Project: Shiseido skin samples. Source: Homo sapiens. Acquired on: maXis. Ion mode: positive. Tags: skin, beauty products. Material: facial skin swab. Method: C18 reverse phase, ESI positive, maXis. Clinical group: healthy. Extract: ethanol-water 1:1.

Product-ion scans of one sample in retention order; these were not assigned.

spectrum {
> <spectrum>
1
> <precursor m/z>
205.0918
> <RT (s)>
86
# | mass/charge | int
----- | ----- | -----
1 | 188.069 | 999
2 | 148.060 | 225
3 | 189.073 | 147
4 | 144.080 | 138
5 | 188.023 | 124
6 | 177.973 | 110
7 | 146.052 | 105
8 | 157.967 | 77
9 | 171.176 | 37
}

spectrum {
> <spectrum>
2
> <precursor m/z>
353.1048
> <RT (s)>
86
# | mass/charge | int
----- | ----- | -----
1 | 307.107 | 999
2 | 237.058 | 329
3 | 189.046 | 199
4 | 219.050 | 178
5 | 295.191 | 130
6 | 264.093 | 122
7 | 329.024 | 118
8 | 191.062 | 108
9 | 277.094 | 104
10 | 201.048 | 103
11 | 255.097 | 103
12 | 353.108 | 99
13 | 351.215 | 93
14 | 225.056 | 82
15 | 255.047 | 77
16 | 296.863 | 69
17 | 281.086 | 54
18 | 171.027 | 46
}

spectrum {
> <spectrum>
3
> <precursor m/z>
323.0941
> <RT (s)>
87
# | mass/charge | int
----- | ----- | -----
1 | 277.097 | 999
2 | 295.104 | 228
3 | 207.050 | 174
4 | 251.078 | 138
5 | 299.901 | 91
6 | 288.122 | 88
7 | 163.028 | 74
8 | 278.065 | 67
9 | 311.970 | 62
10 | 215.061 | 58
11 | 233.022 | 58
12 | 233.065 | 57
13 | 120.078 | 48
14 | 143.110 | 45
15 | 87.042 | 44
16 | 181.030 | 41
17 | 305.926 | 40
}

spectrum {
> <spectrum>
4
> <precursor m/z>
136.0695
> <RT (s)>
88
# | mass/charge | int
----- | ----- | -----
1 | 136.071 | 999
2 | 111.982 | 238
3 | 117.088 | 213
}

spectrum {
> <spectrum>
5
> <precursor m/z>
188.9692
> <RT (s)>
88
# | mass/charge | int
----- | ----- | -----
1 | 162.005 | 999
2 | 170.963 | 910
3 | 134.945 | 771
4 | 161.075 | 424
5 | 96.995 | 411
6 | 143.995 | 360
}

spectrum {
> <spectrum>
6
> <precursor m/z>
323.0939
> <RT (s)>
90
# | mass/charge | int
----- | ----- | -----
1 | 277.095 | 999
2 | 295.105 | 237
3 | 251.077 | 179
4 | 233.066 | 131
5 | 207.057 | 119
6 | 145.019 | 61
7 | 278.099 | 58
8 | 187.022 | 56
9 | 296.112 | 49
10 | 279.099 | 47
11 | 218.082 | 45
12 | 307.135 | 45
13 | 304.885 | 43
14 | 250.932 | 41
15 | 295.063 | 39
16 | 276.914 | 33
17 | 131.083 | 32
18 | 181.038 | 31
}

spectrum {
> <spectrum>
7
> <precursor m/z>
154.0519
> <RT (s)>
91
# | mass/charge | int
----- | ----- | -----
1 | 128.042 | 999
2 | 106.992 | 895
3 | 136.075 | 704
}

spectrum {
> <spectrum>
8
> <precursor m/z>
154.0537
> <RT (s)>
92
# | mass/charge | int
----- | ----- | -----
1 | 154.054 | 999
2 | 119.033 | 203
3 | 96.997 | 168
4 | 135.032 | 152
5 | 132.040 | 128
6 | 125.000 | 84
}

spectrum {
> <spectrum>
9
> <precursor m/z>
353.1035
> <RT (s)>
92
# | mass/charge | int
----- | ----- | -----
1 | 307.106 | 999
2 | 263.081 | 243
3 | 237.067 | 156
4 | 193.038 | 100
5 | 219.054 | 83
6 | 308.112 | 81
7 | 307.148 | 80
8 | 273.330 | 75
9 | 314.875 | 74
10 | 261.870 | 68
11 | 309.116 | 60
12 | 177.023 | 55
13 | 264.119 | 47
14 | 331.216 | 45
15 | 252.988 | 45
16 | 163.024 | 44
17 | 273.060 | 44
18 | 305.149 | 42
}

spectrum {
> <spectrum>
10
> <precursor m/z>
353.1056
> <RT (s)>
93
# | mass/charge | int
----- | ----- | -----
1 | 307.105 | 999
2 | 219.054 | 228
3 | 308.114 | 194
4 | 263.093 | 135
5 | 263.071 | 95
6 | 215.015 | 82
7 | 335.926 | 80
8 | 156.971 | 74
9 | 171.030 | 73
10 | 191.055 | 71
11 | 234.074 | 69
12 | 245.068 | 64
13 | 238.062 | 63
14 | 117.093 | 58
15 | 307.158 | 58
16 | 329.891 | 57
17 | 351.157 | 55
18 | 209.070 | 47
}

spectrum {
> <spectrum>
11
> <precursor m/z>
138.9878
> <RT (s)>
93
# | mass/charge | int
----- | ----- | -----
1 | 138.992 | 999
2 | 102.969 | 711
3 | 120.979 | 593
4 | 84.960 | 204
5 | 126.041 | 190
6 | 134.012 | 158
7 | 121.979 | 111
}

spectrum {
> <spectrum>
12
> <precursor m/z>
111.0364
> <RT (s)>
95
# | mass/charge | int
----- | ----- | -----
1 | 99.532 | 999
2 | 90.525 | 319
3 | 98.510 | 317
4 | 108.520 | 226
5 | 100.029 | 196
}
